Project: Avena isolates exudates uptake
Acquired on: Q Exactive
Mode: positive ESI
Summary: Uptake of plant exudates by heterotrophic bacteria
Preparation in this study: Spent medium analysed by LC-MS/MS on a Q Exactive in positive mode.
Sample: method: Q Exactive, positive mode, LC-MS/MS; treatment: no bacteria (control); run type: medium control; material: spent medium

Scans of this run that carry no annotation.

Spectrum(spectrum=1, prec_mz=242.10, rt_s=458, peaks=[(242.0994, 100), (234.9344, 5), (153.0528, 16), (112.0376, 18), (109.0402, 8), (60.0454, 7)])

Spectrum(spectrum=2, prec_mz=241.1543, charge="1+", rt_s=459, peaks=[(241.1551, 100), (193.3619, 2), (145.4744, 2), (119.7557, 2), (83.4820, 2), (68.5465, 2), (63.6748, 2), (60.0454, 12), (52.5750, 2)])

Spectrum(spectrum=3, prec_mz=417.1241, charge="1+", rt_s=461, peaks=[(266.0749, 29), (174.0389, 100), (134.0327, 23)])

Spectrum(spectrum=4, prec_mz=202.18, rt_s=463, peaks=[(202.1806, 100), (157.1339, 11), (133.0512, 1), (132.1022, 52), (102.0920, 33), (86.0972, 25), (62.0610, 12)])

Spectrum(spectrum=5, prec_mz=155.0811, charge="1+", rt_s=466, peaks=[(155.0818, 100), (149.9731, 2), (137.0714, 29), (131.9613, 2), (126.0751, 2), (125.0714, 58), (112.0514, 2), (109.0768, 14), (96.0691, 10), (96.0452, 3), (95.0612, 30), (69.0343, 2), (58.0662, 1)])

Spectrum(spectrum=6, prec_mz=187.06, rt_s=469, peaks=[(187.0582, 100), (144.1385, 2), (142.0692, 2), (138.0553, 2), (109.0295, 2), (105.0487, 2), (97.1057, 2), (88.0224, 72), (83.0864, 4), (69.0345, 3)])

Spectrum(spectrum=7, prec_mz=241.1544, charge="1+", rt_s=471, peaks=[(241.1549, 100), (163.1027, 2), (150.1327, 2), (142.0477, 8), (128.0319, 10), (123.9573, 2), (117.9252, 2), (105.0043, 2), (60.0454, 9)])

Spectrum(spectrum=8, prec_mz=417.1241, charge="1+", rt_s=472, peaks=[(266.0754, 31), (174.0390, 100), (134.0328, 23)])

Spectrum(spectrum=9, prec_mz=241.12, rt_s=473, peaks=[(241.1171, 100), (170.0759, 3), (142.0480, 38), (128.0322, 21), (124.8285, 4), (67.9254, 3), (65.0511, 4), (60.0454, 18)])

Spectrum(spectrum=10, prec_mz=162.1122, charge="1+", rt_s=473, peaks=[(162.1128, 100), (120.0659, 9), (116.0712, 10), (105.0340, 7), (103.0398, 3), (74.0609, 3), (62.0611, 1), (60.0454, 1), (59.0740, 2), (58.0662, 11)])

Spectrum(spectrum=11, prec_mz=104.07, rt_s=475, peaks=[(104.0714, 16), (60.0818, 98), (59.0695, 3), (58.0662, 100)])

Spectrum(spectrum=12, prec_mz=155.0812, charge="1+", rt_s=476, peaks=[(155.0818, 100), (137.0713, 98), (125.0715, 22), (109.0767, 12), (106.9471, 3), (95.0610, 61), (69.9419, 3), (58.0661, 4)])

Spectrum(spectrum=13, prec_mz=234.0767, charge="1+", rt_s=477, peaks=[(234.0777, 67), (144.9934, 100), (112.0739, 24), (100.9695, 4), (90.9810, 4)])

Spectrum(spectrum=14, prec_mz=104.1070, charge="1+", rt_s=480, peaks=[(104.1077, 100), (60.0818, 18), (59.0696, 2), (58.0662, 66)])

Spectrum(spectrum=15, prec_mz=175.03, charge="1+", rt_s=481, peaks=[(175.0273, 100), (157.0168, 74), (148.0756, 3), (146.0605, 2), (140.0799, 2), (130.0653, 3), (129.1051, 78), (129.0219, 35), (128.1011, 5), (98.9847, 8)])

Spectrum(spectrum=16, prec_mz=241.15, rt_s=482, peaks=[(197.0896, 14), (191.9748, 8), (142.0480, 100), (128.0321, 54), (114.9430, 7), (113.1189, 6), (83.9613, 6), (76.1068, 6), (60.0453, 17), (57.9979, 6)])

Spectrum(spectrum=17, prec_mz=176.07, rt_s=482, peaks=[(176.0662, 15), (159.0138, 8), (157.0166, 15), (149.0239, 3), (148.0762, 5), (140.0798, 4), (131.0190, 4), (130.0657, 4), (129.1051, 100), (129.0219, 6)])

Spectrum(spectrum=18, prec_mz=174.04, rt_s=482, peaks=[(174.0387, 33), (157.0167, 100), (156.0660, 19), (155.0814, 5), (146.0605, 17), (132.1028, 3), (129.0219, 37), (128.1011, 4), (114.9558, 3), (98.9849, 16), (97.9953, 3), (87.0564, 3), (86.0972, 17), (84.0455, 4), (60.0454, 3)])

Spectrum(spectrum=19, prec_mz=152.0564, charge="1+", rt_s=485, peaks=[(152.0572, 100), (135.0558, 18), (135.0317, 2), (128.0455, 2), (67.0500, 1), (59.0740, 12), (58.0661, 10)])

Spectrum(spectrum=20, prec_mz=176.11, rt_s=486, peaks=[(176.1140, 6), (159.0137, 8), (157.0168, 10), (149.0242, 4), (148.0760, 2), (130.0658, 6), (129.1052, 100), (129.0218, 6), (98.9848, 2)])

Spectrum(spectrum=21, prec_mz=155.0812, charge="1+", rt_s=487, peaks=[(155.0818, 77), (138.0748, 6), (137.0713, 100), (109.0767, 2), (95.0612, 43)])

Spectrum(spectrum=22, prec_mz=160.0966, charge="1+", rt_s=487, peaks=[(160.0973, 100), (142.0869, 7), (118.9680, 3), (116.0477, 4), (114.0919, 21), (88.0765, 2), (74.0604, 2), (70.0663, 15), (50.9865, 1)])

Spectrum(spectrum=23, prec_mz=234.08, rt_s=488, peaks=[(234.0776, 67), (144.9935, 100), (112.0738, 36)])

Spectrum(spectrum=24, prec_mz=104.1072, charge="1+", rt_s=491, peaks=[(104.1076, 100), (60.0818, 18), (58.0662, 13)])

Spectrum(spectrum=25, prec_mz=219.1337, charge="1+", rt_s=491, peaks=[(219.1349, 4), (173.1288, 8), (132.1025, 7), (120.0659, 6), (86.0973, 100), (74.0609, 14), (72.0817, 39), (60.0454, 10)])

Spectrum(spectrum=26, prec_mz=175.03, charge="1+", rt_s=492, peaks=[(175.0273, 100), (173.2043, 3), (157.0169, 72), (129.1050, 64), (129.0218, 32), (128.1014, 5), (98.9848, 23), (70.9868, 3)])

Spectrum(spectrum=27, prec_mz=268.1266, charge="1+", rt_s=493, peaks=[(268.1276, 74), (155.0429, 100), (152.0573, 10), (114.0415, 6), (103.0555, 5), (60.0453, 11)])

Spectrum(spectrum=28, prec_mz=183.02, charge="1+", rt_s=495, peaks=[(121.0056, 100), (85.0292, 13), (63.0273, 43)])

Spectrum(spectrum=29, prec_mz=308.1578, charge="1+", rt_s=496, peaks=[(308.1581, 100), (211.1055, 13), (195.0753, 10), (138.0530, 32)])

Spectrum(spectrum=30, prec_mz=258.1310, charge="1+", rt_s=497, peaks=[(258.1318, 71), (172.0662, 3), (171.0633, 100), (155.0683, 48)])
